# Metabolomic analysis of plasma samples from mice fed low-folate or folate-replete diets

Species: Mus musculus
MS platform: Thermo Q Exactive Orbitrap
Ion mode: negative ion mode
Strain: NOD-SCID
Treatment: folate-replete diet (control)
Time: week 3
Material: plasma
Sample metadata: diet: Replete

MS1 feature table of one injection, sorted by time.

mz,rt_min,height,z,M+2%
239.130,2.10,6.6e4,-,-
415.198,2.12,2.6e5,-,-
148.100,2.12,2.5e5,-,-
271.086,2.12,1.8e5,-,-
250.055,2.12,1.3e5,-,-
130.931,2.12,1.1e5,-,-
142.100,2.14,3.6e5,-,-
186.114,2.14,2.6e5,-,-
307.192,2.14,2.5e5,-,-
295.156,2.14,2.3e5,-,-
169.087,2.14,1.7e5,-,-
347.224,2.14,1.2e5,-,-
263.202,2.14,1.2e5,-,-
113.061,2.14,6.1e4,-,-
94.180,2.14,6.0e4,-,-
331.192,2.16,2.3e5,-,-
147.092,2.16,1.7e5,-,-
379.141,2.16,1.5e5,-,-
245.140,2.16,1.5e5,-,-
212.130,2.16,1.4e5,-,-
376.227,2.16,1.3e5,-,-
173.119,2.16,1.3e5,-,-
246.114,2.16,1.3e5,-,-
344.209,2.16,1.2e5,-,-
181.087,2.16,9.2e4,-,-
323.187,2.16,8.5e4,-,-
349.203,2.16,7.1e4,-,-
239.093,2.16,5.8e4,-,-
263.150,2.18,3.8e5,-,-
297.171,2.18,3.5e5,-,-
271.192,2.18,3.0e5,-,-
258.171,2.18,2.7e5,-,-
256.156,2.18,2.6e5,-,-
241.085,2.18,2.6e5,-,-
153.020,2.18,2.4e5,-,-
179.035,2.18,2.4e5,-,-
356.154,2.18,2.1e5,-,-
188.039,2.18,2.0e5,-,-
279.128,2.18,2.0e5,-,-
145.087,2.18,1.9e5,-,-
299.187,2.18,1.9e5,-,-
295.123,2.18,1.9e5,-,-
99.009,2.18,1.8e5,-,-
311.187,2.18,1.8e5,-,-
325.203,2.18,1.7e5,-,-
196.098,2.18,1.6e5,-,-
273.171,2.18,1.6e5,-,-
215.111,2.18,1.6e5,-,-
301.120,2.18,1.4e5,-,-
271.156,2.18,1.4e5,-,-
327.219,2.18,1.3e5,-,-
313.203,2.18,1.3e5,-,-
153.092,2.18,1.2e5,-,-
353.234,2.18,1.2e5,-,-
175.098,2.18,1.1e5,-,-
205.160,2.18,9.4e4,-,-
154.088,2.18,9.2e4,-,-
246.208,2.18,9.1e4,-,-
305.176,2.18,9.0e4,-,-
341.198,2.18,8.4e4,-,-
211.098,2.18,7.6e4,-,-
139.077,2.18,7.4e4,-,-
379.214,2.18,7.4e4,-,-
240.125,2.18,7.1e4,-,-
227.093,2.18,7.0e4,-,-
871.662,2.18,5.2e4,-,-
236.093,2.20,3.7e5,-,-
185.028,2.20,3.5e5,-,-
127.077,2.20,3.3e5,-,-
134.085,2.20,3.0e5,-,-
443.157,2.20,2.8e5,-,-
277.112,2.20,2.8e5,-,-
429.178,2.20,2.7e5,-,-
267.124,2.20,2.7e5,-,-
183.103,2.20,2.5e5,-,-
377.198,2.20,2.4e5,-,-
163.077,2.20,2.3e5,-,-
242.141,2.20,2.0e5,-,-
337.133,2.20,1.9e5,-,-
491.339,2.20,1.6e5,-,-
285.171,2.20,1.6e5,-,-
279.161,2.20,1.6e5,-,-
149.061,2.20,1.5e5,-,-
207.013,2.20,1.5e5,-,-
319.123,2.20,1.4e5,-,-
185.082,2.20,1.3e5,-,-
380.259,2.20,1.3e5,-,-
199.098,2.20,1.1e5,-,-
163.040,2.20,1.1e5,-,-
187.098,2.20,1.0e5,-,-
166.052,2.20,8.5e4,-,-
243.124,2.20,8.5e4,-,-
177.165,2.20,8.1e4,-,-
243.161,2.21,2.5e5,-,-
393.266,2.21,1.8e5,-,-
202.109,2.21,1.5e5,-,-
261.135,2.21,1.4e5,-,-
227.129,2.21,1.1e5,-,-
297.048,2.21,6.9e4,-,-
321.148,2.23,3.9e5,1,-
140.072,2.23,7.1e4,-,-
861.556,2.25,6.2e4,-,-
138.056,2.25,5.8e4,-,-
216.110,2.25,5.4e4,-,-
152.036,2.25,4.1e4,-,-
295.131,2.27,2.0e5,-,-
294.135,2.27,1.2e5,-,-
226.019,2.27,6.9e4,-,-
616.474,2.27,4.0e4,-,-
182.046,2.29,2.2e5,-,-
116.929,2.29,1.6e5,-,-
125.900,2.29,1.5e5,-,-
474.148,2.29,4.9e4,-,-
143.916,2.29,4.9e4,-,-
329.192,2.29,4.7e4,-,-
239.060,2.31,3.6e5,1,-
242.050,2.31,1.9e5,-,-
144.046,2.31,9.1e4,-,-
248.974,2.31,8.4e4,-,-
176.987,2.31,3.8e4,-,-
249.136,2.31,3.6e4,-,-
169.099,2.33,2.7e5,1,-
164.072,2.33,9.4e4,-,-
94.069,2.33,7.1e4,-,-
197.049,2.33,4.0e4,-,-
884.544,2.33,3.6e4,-,-
194.906,2.35,2.2e5,-,-
466.309,2.35,4.6e4,-,-
195.906,2.35,4.2e4,-,-
199.007,2.37,1.2e5,-,-
203.002,2.37,1.1e5,-,-
232.024,2.37,1.0e5,-,-
213.964,2.37,9.7e4,-,-
390.054,2.37,5.3e4,-,-
105.056,2.37,4.7e4,-,-
193.109,2.37,3.8e4,-,-
207.103,2.37,3.3e4,-,-
862.560,2.37,3.3e4,-,-
146.025,2.39,1.2e5,-,-
222.027,2.41,1.1e5,-,-
172.982,2.41,7.3e4,-,-
130.088,2.43,7.0e4,-,-
122.073,2.43,4.1e4,-,-
125.900,2.45,1.4e5,-,-
164.036,2.45,3.3e4,-,-
93.035,2.47,2.4e5,-,-
173.991,2.47,1.3e5,-,-
79.957,2.47,9.0e4,-,-
278.226,2.47,4.2e4,-,-
241.977,2.47,3.8e4,-,-
151.040,2.49,2.9e5,1,-
149.001,2.49,2.1e5,-,-
137.025,2.49,1.4e5,-,-
188.003,2.49,8.4e4,-,-
172.999,2.51,7.8e4,-,-
136.017,2.53,8.0e4,-,-
92.022,2.53,5.2e4,-,-
205.109,2.53,3.9e4,-,-
167.083,2.53,3.9e4,-,-
227.998,2.55,1.7e5,-,-
74.991,2.55,8.7e4,-,-
219.172,2.55,4.2e4,-,-
277.076,2.55,4.1e4,-,-
171.013,2.57,1.6e5,-,-
167.002,2.57,1.0e5,-,-
187.062,2.57,8.5e4,-,-
93.001,2.57,3.7e4,-,-
213.186,2.59,4.1e4,-,-
128.085,2.59,3.5e4,-,-
242.177,2.61,3.8e5,1,-
143.035,2.61,1.9e5,-,-
180.034,2.61,5.2e4,-,-
245.049,2.61,4.8e4,-,-
498.290,2.61,4.5e4,-,-
192.064,2.61,3.8e4,-,-
307.065,2.61,3.4e4,-,-
185.046,2.61,3.4e4,-,-
131.072,2.63,3.7e5,-,-
74.025,2.63,8.0e4,-,-
212.003,2.63,6.1e4,-,-
125.061,2.63,4.2e4,-,-
461.161,2.63,3.2e4,-,-
202.018,2.65,2.1e5,-,-
165.056,2.67,2.0e5,-,-
203.076,2.67,6.7e4,-,-
149.025,2.67,3.9e4,-,-
156.031,2.71,3.5e5,-,-
213.044,2.71,2.8e5,-,-
181.992,2.71,7.8e4,-,-
112.041,2.73,1.0e5,-,-
148.041,2.73,4.9e4,-,-
186.023,2.73,3.9e4,-,-
252.010,2.73,3.3e4,-,-
248.006,2.75,1.3e5,-,-
169.834,2.75,6.8e4,-,-
203.083,2.75,3.4e4,-,-
366.033,2.77,1.8e5,1,-
167.837,2.77,5.8e4,-,-
220.065,2.77,4.7e4,-,-
214.048,2.77,3.5e4,-,-
